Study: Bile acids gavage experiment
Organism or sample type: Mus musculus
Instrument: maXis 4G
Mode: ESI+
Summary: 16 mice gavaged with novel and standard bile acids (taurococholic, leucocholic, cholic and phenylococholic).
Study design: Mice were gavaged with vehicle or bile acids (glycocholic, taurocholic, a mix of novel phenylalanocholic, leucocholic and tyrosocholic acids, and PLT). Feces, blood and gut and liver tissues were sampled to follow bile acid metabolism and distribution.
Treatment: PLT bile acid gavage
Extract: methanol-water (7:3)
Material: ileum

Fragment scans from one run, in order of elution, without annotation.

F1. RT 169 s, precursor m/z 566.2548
102.060	22
129.107	16
136.079	20
187.110	13
201.088	100
202.091	12
211.147	14
212.106	9
215.142	11
219.100	21
245.079	10
326.204	11
352.188	10
453.286	10

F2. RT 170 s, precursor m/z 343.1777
86.102	16
102.060	8
110.076	63
111.079	7
128.110	10
156.079	100
157.080	7
173.130	62
174.134	5
186.126	9
189.088	20
217.082	18
251.150	6
269.161	19

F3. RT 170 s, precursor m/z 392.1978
103.060	9
110.076	31
120.085	100
129.105	14
130.090	10
136.079	9
147.114	16
187.108	36
197.107	8
208.073	8
225.099	12
246.181	9
282.121	8
344.155	7

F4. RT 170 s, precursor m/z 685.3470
110.076	17
156.079	100
173.132	21
201.124	24
217.119	20
227.174	9
269.159	37
288.154	12
330.159	11
399.187	24
417.194	20
484.273	16
485.230	17
685.354	62

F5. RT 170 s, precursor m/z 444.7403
116.074	44
129.107	49
147.114	49
187.109	44
188.104	33
198.089	65
199.072	36
201.125	46
215.141	52
216.100	100
229.157	58
230.075	43
248.162	48
272.172	38

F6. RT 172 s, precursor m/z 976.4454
204.089	4
244.133	3
293.111	5
343.209	8
414.235	5
444.276	4
457.222	4
458.230	5
472.270	3
530.271	5
562.250	4
570.318	4
571.278	5
976.448	100

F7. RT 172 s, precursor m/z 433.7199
86.103	50
110.075	85
132.105	60
143.120	69
157.136	43
183.114	37
185.130	42
187.108	32
189.125	69
200.140	42
213.086	31
347.182	63
348.166	94
365.193	100

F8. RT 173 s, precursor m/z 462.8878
110.076	54
120.084	29
141.104	18
156.079	100
169.099	30
199.107	17
217.135	21
245.130	19
255.145	24
284.124	15
296.135	26
318.164	27
423.235	31
433.191	37

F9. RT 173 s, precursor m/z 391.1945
104.057	27
110.076	65
120.086	39
129.106	29
130.091	28
136.079	100
147.114	40
173.129	24
186.088	24
215.138	35
246.179	24
258.145	32
266.124	47
323.145	23

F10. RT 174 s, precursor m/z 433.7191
86.104	39
110.075	100
129.106	30
143.119	52
147.117	37
175.122	32
187.110	52
187.146	58
189.125	38
201.091	29
201.124	64
202.086	32
215.140	95
229.118	32

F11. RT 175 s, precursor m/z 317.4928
86.102	18
102.096	8
110.076	100
111.080	7
131.085	33
156.079	41
157.064	7
157.136	10
173.130	8
181.110	15
201.125	7
209.105	25
227.113	22
251.148	8

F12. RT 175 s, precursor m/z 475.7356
86.102	41
110.076	59
131.085	100
136.079	24
156.078	57
157.135	27
159.079	87
201.125	43
209.104	29
215.140	47
227.113	64
364.173	47
374.215	28
453.213	41

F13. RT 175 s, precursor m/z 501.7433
173.129	14
175.118	10
181.063	12
199.075	10
200.103	13
201.089	19
201.125	17
215.141	10
217.082	86
218.115	19
242.150	27
245.078	100
260.160	16
416.261	16

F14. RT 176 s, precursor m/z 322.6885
86.102	38
116.074	20
157.137	15
158.095	55
173.095	21
175.120	51
183.114	16
201.124	100
202.128	13
215.114	43
229.119	26
232.141	18
286.152	17
303.178	28

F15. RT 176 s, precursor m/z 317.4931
86.101	15
110.076	100
120.084	10
129.106	11
131.085	24
156.080	49
157.066	12
157.137	14
166.062	10
175.119	13
181.109	19
201.124	23
209.104	31
227.116	19

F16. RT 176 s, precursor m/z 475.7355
110.075	48
131.085	100
156.079	39
159.079	66
187.112	39
187.147	46
201.124	85
209.106	40
215.102	44
215.139	45
227.113	50
243.135	68
364.172	43
453.209	41

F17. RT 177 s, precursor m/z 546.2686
110.077	38
156.078	65
187.076	41
187.109	100
200.139	37
201.124	48
207.116	79
228.137	29
229.116	49
235.108	39
286.140	28
288.152	27
340.149	27
357.177	30

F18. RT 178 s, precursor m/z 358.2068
86.102	9
141.105	12
156.103	20
158.094	14
175.121	34
183.115	8
196.145	12
197.129	17
201.124	100
202.127	10
214.156	20
229.128	17
242.150	9
246.156	21

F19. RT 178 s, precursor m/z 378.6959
86.102	9
110.076	28
131.085	8
136.078	7
156.079	100
159.080	9
173.130	30
183.114	12
189.088	7
201.125	11
217.083	15
251.150	8
269.160	24
312.153	8

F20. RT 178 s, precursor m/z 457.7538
86.102	15
129.105	15
136.079	21
175.121	11
185.169	11
197.129	14
201.126	14
215.140	100
216.143	10
229.154	18
230.077	13
243.133	40
246.178	10
272.161	32

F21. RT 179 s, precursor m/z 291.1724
84.050	7
86.102	13
110.075	100
129.105	6
178.136	53
179.139	6
206.129	7
223.156	84
224.160	12
233.139	24
234.129	6
250.165	9
251.151	71
252.153	7

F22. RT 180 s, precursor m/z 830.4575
231.095	21
257.125	48
258.106	48
275.135	100
276.137	20
330.163	28
359.194	29
374.201	31
443.249	22
457.264	63
458.221	20
556.331	48
684.388	34
830.463	80

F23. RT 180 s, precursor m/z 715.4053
129.106	10
175.121	25
187.113	9
201.124	12
215.139	12
217.121	9
229.115	10
230.111	9
244.094	12
244.131	7
357.175	25
470.263	9
600.382	16
715.407	100

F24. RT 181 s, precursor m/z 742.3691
110.075	12
156.080	56
159.078	6
269.160	40
272.158	12
298.143	6
316.151	12
384.189	12
456.210	13
471.219	11
474.216	15
584.304	9
587.299	6
742.370	100

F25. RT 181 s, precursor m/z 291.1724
84.085	15
86.101	45
110.076	100
120.085	24
129.104	26
130.090	26
136.080	18
147.117	22
178.136	73
195.114	17
223.156	54
233.142	30
251.150	52
252.151	15

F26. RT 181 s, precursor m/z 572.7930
173.131	54
183.112	32
187.145	43
201.124	100
214.120	30
215.139	73
229.156	30
244.166	31
296.198	71
316.185	38
358.195	59
415.253	55
569.397	33
570.400	36

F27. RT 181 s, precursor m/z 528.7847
129.103	17
169.100	10
187.110	23
187.146	8
202.084	8
203.103	14
215.136	8
229.154	100
230.077	19
230.156	15
231.096	25
300.189	18
302.135	10
318.148	15

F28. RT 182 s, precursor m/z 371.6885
86.102	7
110.075	38
120.084	12
129.105	8
131.085	34
156.079	100
157.082	8
157.135	10
159.079	13
201.124	7
251.151	6
269.160	18
298.138	7
316.148	9

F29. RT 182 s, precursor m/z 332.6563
110.076	42
120.085	19
136.079	58
156.079	100
157.081	7
174.092	13
192.103	17
201.123	7
217.137	8
233.149	15
235.120	26
237.124	31
253.129	35
263.138	10

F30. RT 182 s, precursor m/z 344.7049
86.100	15
110.074	15
120.085	22
129.105	43
130.088	24
147.115	49
183.116	13
187.107	13
187.146	100
201.124	26
215.139	22
226.155	14
244.166	82
245.170	21

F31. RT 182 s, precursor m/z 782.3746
110.075	5
230.076	5
244.167	5
269.161	30
287.099	10
383.203	12
514.227	5
651.286	15
652.300	6
765.360	9
766.359	6
780.364	6
780.407	6
782.378	100

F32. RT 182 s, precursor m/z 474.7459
86.103	32
129.106	43
136.078	32
175.119	38
187.146	30
201.124	63
215.138	100
216.099	33
229.119	33
233.151	34
243.133	89
244.094	30
247.130	33
260.159	46

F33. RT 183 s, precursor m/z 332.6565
110.076	13
120.084	10
130.055	5
136.078	15
144.084	7
146.063	32
156.079	24
159.094	11
188.072	100
189.076	8
225.103	13
235.118	8
237.125	10
253.129	6

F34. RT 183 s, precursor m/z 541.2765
129.105	4
136.079	7
187.145	100
188.148	11
197.133	4
201.123	5
215.140	29
228.132	4
257.162	4
258.143	6
265.117	4
275.170	7
278.116	5
480.169	7

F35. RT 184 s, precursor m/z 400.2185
110.076	49
120.083	54
129.104	75
143.122	49
156.080	53
171.117	34
175.121	42
187.108	34
187.146	52
197.128	57
201.124	100
203.101	30
229.116	29
244.162	96

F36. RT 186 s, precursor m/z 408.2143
86.102	45
129.105	43
143.120	60
185.129	37
186.089	59
187.072	49
199.182	46
212.104	72
258.109	96
261.157	40
286.139	100
300.154	36
357.177	87
371.192	53

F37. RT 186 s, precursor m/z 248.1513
84.083	10
110.076	11
112.116	28
113.075	14
119.054	16
120.059	10
131.050	16
146.038	11
155.120	66
178.133	9
207.080	16
210.074	20
225.091	100
226.093	20

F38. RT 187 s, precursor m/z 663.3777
175.120	4
185.130	4
230.078	35
245.115	5
315.162	8
343.161	12
456.293	11
492.301	6
528.245	4
548.846	3
660.380	8
661.329	7
661.372	6
663.380	100

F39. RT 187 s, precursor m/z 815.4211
129.107	41
303.100	79
357.172	55
371.194	40
402.171	24
442.228	36
442.265	25
470.259	62
541.301	54
638.315	29
655.335	33
726.374	40
727.375	33
815.427	100

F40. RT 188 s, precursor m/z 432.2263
86.102	16
129.106	14
173.130	28
185.167	44
187.148	20
199.109	15
201.124	15
215.139	23
217.134	14
227.102	18
229.155	100
230.158	42
318.177	14
329.183	13

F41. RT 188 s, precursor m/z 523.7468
120.085	100
127.089	63
175.091	81
187.109	44
201.125	65
203.088	55
204.097	43
227.105	39
229.119	73
229.158	36
231.096	38
235.107	66
251.122	50
277.119	58

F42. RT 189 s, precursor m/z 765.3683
175.122	1
337.201	1
365.190	5
381.211	1
422.213	2
493.250	2
643.830	1
745.379	2
756.367	2
757.366	1
762.365	2
762.406	2
763.379	3
765.373	100

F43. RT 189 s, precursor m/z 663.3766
116.074	18
159.087	17
175.120	17
189.088	23
229.155	29
230.077	58
330.163	17
343.168	22
372.180	22
456.286	37
659.360	17
660.361	27
661.347	95
663.371	100

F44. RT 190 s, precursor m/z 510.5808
102.060	20
110.075	18
136.078	80
173.095	14
175.121	44
201.088	21
252.109	15
304.160	39
379.184	16
417.243	51
422.210	14
488.281	100
489.286	23
493.251	18

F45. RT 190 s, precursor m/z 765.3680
175.119	5
337.199	3
365.191	7
422.211	3
493.254	3
494.253	2
589.788	2
622.293	2
680.822	2
761.389	2
762.377	6
762.423	5
763.380	4
765.369	100

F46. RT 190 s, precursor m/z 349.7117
86.102	20
120.085	48
129.106	11
136.079	12
147.115	12
185.103	20
201.124	15
211.147	12
215.139	24
233.165	11
243.136	11
253.164	100
254.168	12
270.193	44

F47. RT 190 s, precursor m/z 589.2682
86.102	10
157.136	98
158.138	8
185.130	100
185.167	9
186.132	15
213.161	8
228.132	9
229.155	6
284.196	19
285.154	7
384.219	7
497.210	7
589.271	20

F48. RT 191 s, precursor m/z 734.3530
185.131	43
242.115	37
316.112	40
332.109	41
375.144	34
378.202	35
397.132	72
415.143	100
468.171	73
486.184	84
504.191	78
505.199	33
617.270	46
734.357	48

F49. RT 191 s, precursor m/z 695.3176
203.104	73
229.158	57
257.125	41
260.125	91
345.212	100
373.206	95
374.204	36
454.268	49
472.271	36
484.294	32
692.311	39
693.329	40
693.359	37
695.326	73

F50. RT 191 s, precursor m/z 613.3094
129.106	18
143.120	9
147.116	16
202.082	12
215.138	9
217.119	35
229.156	9
230.079	40
287.098	23
332.141	11
347.227	19
498.779	10
605.296	9
613.312	100

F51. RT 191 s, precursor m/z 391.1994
84.087	11
104.058	25
110.076	11
112.079	11
120.086	17
127.090	100
129.107	11
130.090	11
132.107	17
143.121	34
159.093	16
170.061	12
175.093	45
189.125	15

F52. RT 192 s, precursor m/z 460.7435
86.102	37
110.075	44
120.084	63
136.079	41
147.113	40
157.136	100
185.132	36
200.142	98
201.123	84
215.142	36
228.133	41
229.119	72
230.077	61
263.142	86

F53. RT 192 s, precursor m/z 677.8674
157.136	83
171.114	31
185.130	64
186.091	37
215.137	38
260.196	43
283.106	30
370.206	41
439.222	34
484.250	68
485.258	38
675.330	53
676.328	100
677.871	70

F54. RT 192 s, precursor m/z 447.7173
86.101	10
110.076	18
155.084	19
167.095	22
178.062	24
195.089	94
196.091	9
199.181	12
227.175	13
244.129	100
245.134	14
263.150	11
308.171	26
423.199	13

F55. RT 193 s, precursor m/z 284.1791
86.102	26
110.075	100
116.075	16
157.135	20
158.096	19
175.120	87
178.136	61
206.128	11
223.156	88
224.157	15
233.139	22
251.149	72
252.153	13
271.174	16

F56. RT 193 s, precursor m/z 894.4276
110.078	5
195.085	10
215.140	10
244.129	6
308.172	15
423.200	10
538.225	21
623.325	10
624.310	7
633.297	6
651.309	94
652.306	28
748.360	6
894.432	100

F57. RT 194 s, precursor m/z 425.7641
110.076	100
159.094	16
175.121	22
178.136	15
197.130	11
203.104	22
204.133	14
215.140	63
223.156	59
229.153	29
242.149	24
251.150	35
319.161	18
425.767	13

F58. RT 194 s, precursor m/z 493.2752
110.077	22
120.084	12
129.105	14
136.078	20
143.120	12
155.121	22
169.135	14
187.145	12
201.123	13
229.203	22
251.070	23
265.086	100
266.088	15
493.280	70

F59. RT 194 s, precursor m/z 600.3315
143.122	38
171.116	51
197.129	30
201.128	41
214.120	30
215.138	69
217.119	91
242.151	58
243.136	37
271.139	100
299.170	28
356.226	54
357.231	26
384.219	32

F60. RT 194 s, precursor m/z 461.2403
86.102	7
101.076	8
104.056	10
110.076	10
116.075	13
120.085	18
136.079	14
175.117	9
187.145	100
188.149	9
189.124	9
199.146	9
215.138	18
247.110	10

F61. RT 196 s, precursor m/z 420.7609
86.102	29
129.106	19
136.079	13
147.115	15
155.084	25
197.130	15
199.181	100
218.150	23
256.127	15
284.125	84
285.128	18
307.680	24
369.211	18
397.208	36

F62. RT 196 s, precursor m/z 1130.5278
503.243	5
529.229	5
602.313	6
628.292	13
629.291	3
686.328	3
871.374	10
872.379	5
942.417	11
943.419	4
1038.476	3
1055.508	11
1056.503	9
1130.535	100

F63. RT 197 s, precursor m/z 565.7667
86.102	21
120.085	43
157.136	17
171.151	100
175.122	21
187.073	24
189.125	50
199.145	65
214.120	28
244.092	22
258.144	31
279.133	18
329.180	19
529.225	26

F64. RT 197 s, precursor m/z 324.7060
86.103	37
120.085	100
129.105	32
130.090	34
147.115	29
175.122	18
186.124	35
187.110	12
191.120	36
199.180	28
204.136	99
205.138	17
219.114	11
275.172	48

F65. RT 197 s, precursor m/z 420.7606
86.102	32
120.084	17
129.105	26
136.079	20
147.116	24
155.085	25
197.129	18
199.181	89
218.150	22
227.175	26
284.125	100
300.156	22
373.204	18
397.207	36

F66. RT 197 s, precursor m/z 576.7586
86.102	19
189.123	25
199.182	42
203.103	23
214.120	45
215.138	19
227.175	52
229.118	31
231.099	100
244.129	91
328.221	23
348.177	83
349.182	19
574.335	29

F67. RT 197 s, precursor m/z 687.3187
148.065	29
185.129	27
203.101	22
242.115	22
261.144	100
345.210	30
373.206	49
472.274	43
521.733	32
557.251	63
557.747	25
684.377	22
685.389	23
685.460	32

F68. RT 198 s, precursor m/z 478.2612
86.100	38
120.084	29
129.106	25
136.078	50
143.121	89
171.116	32
175.122	54
201.126	30
211.144	26
216.098	28
235.120	28
270.109	51
369.173	33
393.212	100

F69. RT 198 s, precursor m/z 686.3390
203.103	63
242.115	50
244.129	31
260.122	82
261.146	49
345.212	79
373.206	100
458.264	32
471.258	93
472.271	92
585.356	32
672.288	41
683.402	40
684.367	35

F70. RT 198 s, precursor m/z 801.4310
203.103	43
286.174	18
314.170	19
326.172	17
397.205	39
415.217	53
468.244	29
486.255	65
500.310	26
528.299	38
581.328	27
599.339	100
600.346	35
801.441	29

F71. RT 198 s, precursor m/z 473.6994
120.084	35
129.106	33
130.088	27
136.079	89
147.116	65
229.155	27
233.092	38
245.077	55
250.119	100
251.121	24
278.155	80
289.083	22
392.142	26
425.220	32

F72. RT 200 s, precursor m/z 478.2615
86.102	53
110.077	26
120.085	44
129.106	33
143.120	59
175.121	29
185.167	100
186.126	25
199.147	23
201.125	33
213.159	30
270.106	26
369.166	21
393.207	25

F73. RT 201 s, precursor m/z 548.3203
86.102	22
173.131	14
199.181	100
200.185	12
201.125	20
203.103	16
217.084	25
227.176	59
231.098	27
244.165	28
302.133	14
325.186	23
348.174	11
358.206	13

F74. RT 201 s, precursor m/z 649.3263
120.086	31
129.106	42
136.079	42
172.074	32
173.129	33
187.108	100
201.123	37
213.087	34
215.139	46
217.080	32
223.110	31
227.102	33
229.119	31
279.134	54

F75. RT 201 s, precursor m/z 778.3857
173.131	25
217.114	34
229.152	23
230.107	30
310.176	30
500.242	24
546.295	26
561.232	24
760.374	29
774.339	23
774.388	23
774.432	29
775.402	100
776.375	62

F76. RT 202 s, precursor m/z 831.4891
175.120	2
187.113	2
201.122	2
241.079	4
258.112	3
384.256	2
431.210	2
440.207	2
514.374	3
529.259	11
530.256	3
828.423	5
829.451	4
831.493	100

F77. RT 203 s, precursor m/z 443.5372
86.102	31
110.076	72
120.085	75
130.054	53
136.080	30
156.080	61
169.132	32
171.114	29
173.130	59
214.120	100
235.121	30
270.119	37
357.178	34
383.203	32

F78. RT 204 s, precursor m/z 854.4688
187.108	14
228.137	17
314.147	12
356.193	13
509.270	15
538.261	27
555.287	68
556.291	19
640.371	14
651.349	39
652.345	15
668.368	100
669.379	26
854.465	21

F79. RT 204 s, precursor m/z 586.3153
136.079	25
171.151	100
187.109	53
199.145	61
201.123	21
213.163	20
215.138	23
228.132	20
229.153	48
245.114	24
314.169	30
319.160	21
385.212	23
399.217	30

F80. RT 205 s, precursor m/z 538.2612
120.084	15
156.079	30
171.117	13
171.151	100
185.166	15
199.145	71
201.088	20
212.104	27
213.162	28
270.180	17
319.137	26
375.165	19
530.234	56
531.237	19

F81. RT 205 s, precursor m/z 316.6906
84.050	8
84.086	12
120.085	100
129.105	59
130.052	51
130.106	8
147.079	22
181.134	37
188.070	24
197.167	22
217.134	46
224.176	37
242.186	14
245.130	12

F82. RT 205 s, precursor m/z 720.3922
101.076	13
226.120	11
297.153	29
325.185	9
396.222	47
397.227	12
442.232	11
480.210	13
483.257	14
566.294	16
584.303	11
628.339	15
718.359	17
720.395	100

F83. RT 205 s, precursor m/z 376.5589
86.102	25
110.074	20
120.085	100
157.099	30
157.136	26
173.128	20
175.122	19
185.092	27
201.126	23
215.138	27
219.148	38
235.119	45
255.147	27
272.168	19

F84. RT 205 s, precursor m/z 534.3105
120.085	19
136.078	30
147.078	34
173.130	16
187.073	20
187.110	27
200.139	16
215.139	17
228.133	16
242.150	60
277.117	23
294.144	100
303.110	19
361.224	19

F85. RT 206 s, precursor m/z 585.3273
86.103	9
129.106	19
229.155	8
230.077	100
230.150	22
231.078	11
242.149	8
244.129	8
298.139	10
300.190	26
315.165	8
343.159	27
428.286	13
529.334	13

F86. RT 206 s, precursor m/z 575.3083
86.101	14
101.074	13
173.130	14
185.166	100
186.170	16
201.126	14
203.121	25
213.159	50
215.138	28
228.135	20
229.156	14
258.106	17
341.216	23
365.219	13

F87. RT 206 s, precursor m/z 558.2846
104.058	42
127.089	50
155.084	85
160.082	54
201.124	36
205.102	100
215.141	61
233.097	60
272.104	52
386.212	34
413.730	91
414.232	51
533.279	67
558.286	46

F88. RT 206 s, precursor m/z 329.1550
103.058	25
110.075	100
120.083	92
156.079	31
157.137	13
161.131	15
162.107	25
167.089	10
207.126	12
215.144	15
225.093	15
235.121	16
243.102	16
257.135	11

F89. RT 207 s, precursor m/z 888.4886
386.203	2
390.212	10
391.214	3
400.220	2
471.290	2
499.287	5
503.297	1
560.317	2
586.302	1
647.351	3
648.354	2
657.367	2
685.367	3
888.494	100

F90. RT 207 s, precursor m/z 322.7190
84.085	13
86.102	33
120.086	15
129.106	15
130.091	37
142.126	16
143.121	100
147.116	55
187.146	67
188.148	8
197.129	20
215.139	25
242.188	8
260.199	31

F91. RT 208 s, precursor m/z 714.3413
120.084	32
129.105	54
186.124	52
215.139	13
261.124	33
273.155	25
310.174	28
330.147	18
348.155	18
367.192	15
369.206	17
387.164	22
454.227	20
714.344	100
